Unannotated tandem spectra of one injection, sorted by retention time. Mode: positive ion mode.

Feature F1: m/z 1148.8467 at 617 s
146.9815 8
184.0731 100
185.0768 6
597.4838 8
598.4930 3
721.4781 21
722.4792 6
758.5687 50
759.5731 22
760.5751 6
780.5514 67
781.5558 26
782.5607 7

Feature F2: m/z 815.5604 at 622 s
117.0904 3
157.1212 2
175.1335 3
184.0744 15
186.1189 2
389.2470 2
429.2818 2
447.2921 2
502.3278 2
504.3409 2
505.3404 4
563.3799 3
621.4224 3
815.5610 100

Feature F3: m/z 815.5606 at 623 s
175.1349 2
184.0720 23
186.1270 3
233.1751 2
244.1685 2
409.2712 2
447.2965 2
502.3251 3
505.3331 3
554.3712 2
563.3818 3
679.4582 3
758.5661 2
815.5632 100

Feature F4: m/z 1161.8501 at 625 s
146.9817 12
184.0736 100
597.4851 8
721.4769 18
722.4799 7
758.5698 42
759.5765 20
780.5500 77
781.5555 38
782.5598 9
784.5900 19
785.5915 8
806.5635 21
807.5691 12

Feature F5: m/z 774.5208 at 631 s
146.9818 25
164.9922 4
184.0729 100
185.0763 10
417.2491 4
475.2822 4
575.5026 12
597.4406 4
597.4857 18
721.4769 19
772.5817 8

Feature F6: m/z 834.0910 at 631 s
117.0919 13
184.0746 14
389.2469 13
447.2934 13
505.3333 12
563.3760 8
575.5048 100
576.5062 40
577.5062 10
621.4227 10
679.4554 8
737.4948 9
830.5666 37
831.5660 20

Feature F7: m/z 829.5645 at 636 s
115.0747 7
117.0894 8
175.1349 13
184.0762 11
233.1757 6
447.2910 10
505.3353 7
563.3729 8
575.5082 10
621.4149 5
679.4626 6
737.5117 6
795.5435 8
829.5623 100

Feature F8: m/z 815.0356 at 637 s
87.0439 7
184.0731 23
417.2517 6
502.3297 18
503.3291 7
504.3432 16
505.3345 3
522.2507 5
533.3237 5
591.3822 3
601.5187 4
707.4523 3
791.5260 3
815.0348 100

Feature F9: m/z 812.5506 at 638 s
146.9810 47
184.0741 100
417.2460 25
475.2831 27
502.3284 71
503.3284 26
504.3428 60
505.3487 26
591.3710 21
707.4525 20
792.0229 22
808.5747 27
809.5748 24
810.6045 23

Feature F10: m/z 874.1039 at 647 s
146.9794 2
175.1342 2
184.0728 5
389.2466 2
447.2932 3
505.3369 3
563.3766 2
621.4159 3
679.4527 2
747.4875 2
806.5667 4
807.5701 2
872.5921 6
874.1033 100

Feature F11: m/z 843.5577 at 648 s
87.0448 3
200.1211 2
417.2428 4
438.2907 2
475.2885 3
533.3262 4
591.3712 3
649.4196 2
707.4530 2
765.4942 3
820.5517 2
841.5790 19
841.9123 31
843.5551 100

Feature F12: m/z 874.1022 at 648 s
157.1050 2
184.0741 4
305.9789 2
389.2490 2
447.2932 2
502.3340 2
504.3488 2
505.3388 3
563.3788 2
679.4628 2
737.4930 2
806.5656 4
872.5883 5
874.1036 100

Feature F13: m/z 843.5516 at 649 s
87.0448 2
99.0801 3
417.2474 3
438.2864 3
475.2811 3
591.3711 4
649.4077 3
707.4573 3
765.4993 3
823.5306 2
841.0888 2
841.5757 22
841.9111 29
843.5538 100

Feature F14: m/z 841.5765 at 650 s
87.0438 14
117.0920 9
157.1239 12
184.0727 10
200.1227 12
409.2677 16
417.2460 13
438.2879 9
475.2881 12
496.3260 13
525.3490 10
591.3759 9
649.4081 11
841.5808 100

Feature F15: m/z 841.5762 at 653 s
117.0910 7
157.1226 6
184.0712 10
409.2664 7
417.2454 6
438.2856 7
467.3019 6
467.8082 7
525.3483 6
554.3714 10
583.3957 6
612.4116 7
780.5508 7
841.5797 100

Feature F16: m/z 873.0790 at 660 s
157.1240 2
184.0735 2
200.1223 2
417.2404 2
475.2900 3
533.3272 3
591.3769 2
649.4136 3
707.4702 2
765.4950 2
806.5731 3
823.5811 2
870.5986 3
873.0764 100

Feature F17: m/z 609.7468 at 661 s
255.2308 4
282.2785 3
283.2633 90
284.2668 17
308.2924 4
389.2563 4
400.2655 3
447.3011 4
606.4346 3
607.5203 4
609.7462 100

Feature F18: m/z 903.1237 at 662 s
175.1310 2
184.0723 2
283.9992 3
303.9857 2
305.9782 11
331.2113 2
447.2918 3
505.3364 2
563.3723 2
601.5196 2
621.4222 2
679.4579 3
901.5996 7
903.1243 100

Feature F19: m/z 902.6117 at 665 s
184.0729 2
261.1687 3
303.9841 4
305.9792 23
306.9768 4
575.4944 3
707.4536 3
765.5095 3
823.5446 2
881.5870 3
899.1110 3
900.1067 3
900.6234 3
902.6143 100

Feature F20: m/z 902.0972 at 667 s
87.0451 4
200.1214 3
305.9784 9
475.2905 3
533.3243 3
591.3734 3
707.4570 3
765.4977 4
842.2437 3
842.5769 3
899.1256 3
899.6228 3
900.1211 2
902.0991 100

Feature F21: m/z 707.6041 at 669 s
184.0753 2
291.2300 3
705.5901 5
707.6084 100

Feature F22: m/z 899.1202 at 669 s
200.1222 52
417.2483 83
475.2890 65
533.3248 55
591.3663 41
649.4185 34
707.4619 52
765.4954 53
841.5832 46
841.9157 100
842.2487 98
842.5792 68
881.5729 51
899.1291 61

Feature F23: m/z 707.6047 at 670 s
705.4699 8
705.5906 11
705.7852 6
707.6077 100

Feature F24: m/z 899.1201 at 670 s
157.1185 28
417.2426 34
475.2896 53
533.3257 46
591.3700 39
649.4122 45
707.4547 38
766.4977 29
841.5804 94
841.9131 100
842.2441 77
842.5842 45
881.5817 31
899.1142 40

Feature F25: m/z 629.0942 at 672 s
186.1246 2
342.2116 2
389.2452 5
409.2648 2
447.2959 3
466.5427 2
467.3082 3
563.3707 4
621.4236 3
629.0944 100

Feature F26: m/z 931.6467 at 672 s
389.2564 2
447.3021 2
504.3426 2
679.4622 3
737.5134 2
929.6923 2
931.6440 100

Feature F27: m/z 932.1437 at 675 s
99.0779 2
157.1058 2
186.1256 2
206.1382 2
244.1636 2
563.3743 2
679.4653 1
795.5507 3
807.5641 2
929.1360 2
929.6611 2
930.6217 31
932.1434 100

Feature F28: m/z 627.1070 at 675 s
117.0928 12
186.1278 7
389.2476 8
409.2634 10
447.2897 8
496.3259 7
542.0203 15
621.4138 8
623.0400 12
624.0312 100
624.3818 23
625.0330 18
625.2954 11
625.3793 9

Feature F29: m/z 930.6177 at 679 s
117.0924 2
184.0719 4
200.1221 2
417.2464 3
475.2890 3
533.3354 2
591.3716 2
649.4216 2
707.4612 2
823.5414 2
881.5783 2
928.1308 3
928.6407 2
930.6184 100

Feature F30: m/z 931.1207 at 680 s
87.0431 2
200.1223 3
359.2086 2
475.2869 2
533.3311 2
591.3702 2
649.4194 3
707.4550 4
765.5014 2
823.5417 2
908.1283 1
928.1366 1
928.6454 3
931.1190 100

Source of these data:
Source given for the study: food metagenome
Instrument: maXis
Study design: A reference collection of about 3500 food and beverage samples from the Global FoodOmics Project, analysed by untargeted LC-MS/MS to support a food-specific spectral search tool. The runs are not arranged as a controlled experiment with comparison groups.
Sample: material: food and beverage; extract: ethanol; method: C18 RP-UHPLC, Bruker maXis Impact Q-TOF, positive mode LC-MS/MS
Title: Global Foodomics dataset 3500
